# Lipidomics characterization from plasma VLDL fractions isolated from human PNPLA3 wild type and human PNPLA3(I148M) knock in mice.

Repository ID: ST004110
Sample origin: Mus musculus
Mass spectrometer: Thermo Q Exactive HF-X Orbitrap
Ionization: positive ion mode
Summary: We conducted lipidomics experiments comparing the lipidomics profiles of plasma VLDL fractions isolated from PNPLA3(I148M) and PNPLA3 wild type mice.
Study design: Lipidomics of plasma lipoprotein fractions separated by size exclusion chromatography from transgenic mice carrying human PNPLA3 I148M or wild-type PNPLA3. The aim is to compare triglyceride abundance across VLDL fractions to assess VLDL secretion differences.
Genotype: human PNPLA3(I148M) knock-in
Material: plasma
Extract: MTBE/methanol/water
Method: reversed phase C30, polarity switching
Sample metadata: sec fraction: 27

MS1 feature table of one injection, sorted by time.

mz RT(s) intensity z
859.763 1333 3.1e5 -
746.659 1333 2.9e5 -
399.308 1333 2.7e5 -
215.125 1333 2.6e5 -
341.266 1333 2.4e5 -
283.224 1333 2.3e5 -
443.183 1333 2.3e5 -
226.099 1333 2.3e5 -
365.136 1333 2.1e5 -
415.303 1333 1.9e5 -
726.611 1333 1.8e5 -
325.162 1333 1.7e5 -
278.160 1333 1.6e5 -
287.147 1333 1.6e5 -
221.101 1333 1.6e5 -
285.131 1334 7.8e5 -
371.368 1334 5.9e5 1
1006.861 1334 5.7e5 -
310.235 1334 4.8e5 -
912.836 1334 4.7e5 1
257.124 1334 4.7e5 -
747.524 1334 4.7e5 -
359.167 1334 4.1e5 -
276.107 1334 4.0e5 -
962.855 1334 3.6e5 1
337.104 1334 3.4e5 -
350.266 1334 3.3e5 -
299.110 1334 3.0e5 -
275.124 1334 2.8e5 -
857.758 1334 2.7e5 -
685.436 1334 2.4e5 -
409.198 1334 1.9e5 -
717.613 1334 1.9e5 -
766.718 1334 1.8e5 -
1071.061 1334 1.7e5 -
830.803 1334 1.7e5 -
547.289 1334 1.7e5 -
345.188 1334 1.6e5 -
483.272 1334 1.6e5 -
409.255 1335 3.5e5 -
406.329 1335 3.3e5 -
344.176 1335 2.3e5 -
237.134 1335 2.1e5 -
226.130 1335 2.0e5 -
335.978 1335 1.9e5 -
270.143 1335 1.8e5 -
752.521 1336 3.3e5 -
510.405 1336 2.9e5 -
739.575 1336 1.9e5 -
697.590 1336 1.8e5 -
291.254 1336 1.7e5 -
774.692 1337 5.2e5 -
243.109 1337 4.0e5 -
918.849 1337 4.0e5 1
395.368 1337 3.7e5 -
512.301 1337 3.7e5 -
229.200 1337 3.7e5 -
673.697 1337 2.1e5 -
294.939 1337 1.9e5 -
239.127 1338 5.0e5 -
261.132 1338 3.8e5 -
521.506 1338 3.2e5 -
658.597 1339 8.5e5 -
863.826 1339 6.7e5 -
265.091 1339 5.9e5 -
886.823 1339 5.5e5 -
263.125 1339 3.8e5 -
645.666 1339 2.6e5 -
892.833 1340 5.3e5 1
493.473 1340 5.2e5 -
213.160 1340 4.9e5 -
729.656 1340 4.7e5 -
527.435 1340 4.2e5 -
679.636 1340 3.4e5 -
686.657 1341 4.9e5 -
367.336 1341 4.1e5 -
301.488 1341 4.0e5 -
344.228 1341 3.6e5 -
327.304 1342 9.8e5 -
235.242 1342 8.6e5 -
299.273 1342 8.6e5 -
207.211 1342 8.5e5 -
255.211 1342 7.7e5 -
271.242 1342 7.2e5 -
268.014 1342 6.9e5 -
319.173 1342 6.3e5 -
304.249 1342 6.2e5 -
224.808 1342 5.9e5 -
408.368 1342 5.9e5 -
241.195 1342 5.0e5 -
425.366 1342 5.0e5 -
224.176 1342 4.8e5 -
939.854 1342 4.4e5 -
509.474 1342 4.0e5 -
313.117 1342 3.0e5 -
224.813 1343 8.9e5 -
244.165 1343 4.8e5 -
231.211 1343 4.5e5 -
395.351 1343 8.7e5 -
268.110 1343 6.7e5 -
722.645 1343 6.0e5 -
281.136 1343 5.6e5 -
419.315 1343 5.1e5 -
336.326 1343 4.7e5 -
637.624 1343 4.2e5 -
697.590 1344 6.7e5 1
263.125 1344 6.0e5 -
354.337 1344 5.3e5 -
297.122 1344 5.2e5 -
279.093 1344 4.4e5 -
571.462 1345 2.9e5 -
323.298 1346 8.1e5 -
810.791 1346 7.4e5 -
333.300 1346 7.3e5 -
392.288 1346 5.7e5 -
278.269 1346 4.3e5 -
866.817 1346 3.3e5 1
213.087 1346 2.2e5 -
745.756 1346 2.1e5 -
645.666 1347 2.2e5 -
276.119 1347 2.0e5 -
477.478 1347 1.8e5 -
371.102 1347 1.8e5 -
773.689 1348 9.7e5 1
409.255 1348 4.1e5 -
918.849 1348 3.2e5 -
363.310 1348 3.1e5 -
294.155 1348 2.8e5 -
748.525 1348 2.8e5 -
990.886 1348 2.8e5 1
1070.059 1348 2.5e5 -
381.340 1348 2.0e5 -
335.978 1348 1.9e5 -
440.385 1348 1.7e5 -
547.289 1348 1.6e5 -
790.687 1349 6.5e5 -
751.518 1349 5.0e5 -
373.183 1349 2.1e5 -
829.799 1349 1.8e5 -
771.673 1349 1.8e5 -
685.592 1350 4.1e5 -
359.167 1350 4.0e5 -
393.333 1350 3.8e5 -
914.854 1350 5.7e5 1
757.693 1350 1.8e5 -
956.866 1351 1.6e5 -
964.868 1352 8.2e5 1
706.650 1352 5.6e5 1
415.211 1352 3.0e5 -
958.881 1353 6.2e5 1
746.660 1353 3.5e5 -
265.239 1353 2.1e5 -
466.377 1353 1.8e5 -
371.369 1354 5.3e5 -
654.619 1354 2.3e5 -
725.689 1354 2.1e5 -
309.131 1354 1.8e5 -
323.145 1354 1.7e5 -
287.147 1354 1.7e5 -
850.823 1354 1.7e5 -
337.234 1354 1.5e5 -
357.152 1354 1.5e5 -
668.637 1355 1.0e6 -
747.524 1355 4.4e5 -
390.298 1355 2.2e5 -
430.364 1355 2.2e5 -
658.511 1355 2.0e5 -
261.196 1355 1.7e5 -
670.638 1355 1.7e5 -
600.469 1355 1.6e5 -
311.183 1355 1.5e5 -
345.189 1356 2.0e5 -
297.167 1356 1.9e5 -
263.082 1356 1.8e5 -
231.120 1356 1.6e5 -
875.755 1357 2.5e5 -
1071.940 1357 1.9e5 -
859.762 1357 1.8e5 -
337.105 1358 3.1e5 -
785.689 1358 2.9e5 -
720.666 1358 2.3e5 -
265.127 1358 2.3e5 -
769.693 1358 1.7e5 -
946.881 1358 1.6e5 -
304.121 1358 1.5e5 -
215.125 1359 3.9e5 -
350.266 1359 3.6e5 -
227.100 1359 3.3e5 -
207.085 1359 3.0e5 -
993.069 1359 1.9e5 -
343.224 1359 1.6e5 -
202.144 1359 1.5e5 -
250.178 1359 8.7e5 -
310.235 1359 6.5e5 -
215.079 1359 3.7e5 -
759.673 1359 3.2e5 -
219.145 1359 2.2e5 -
443.335 1359 2.2e5 -
551.241 1359 2.1e5 -
751.633 1359 2.0e5 -
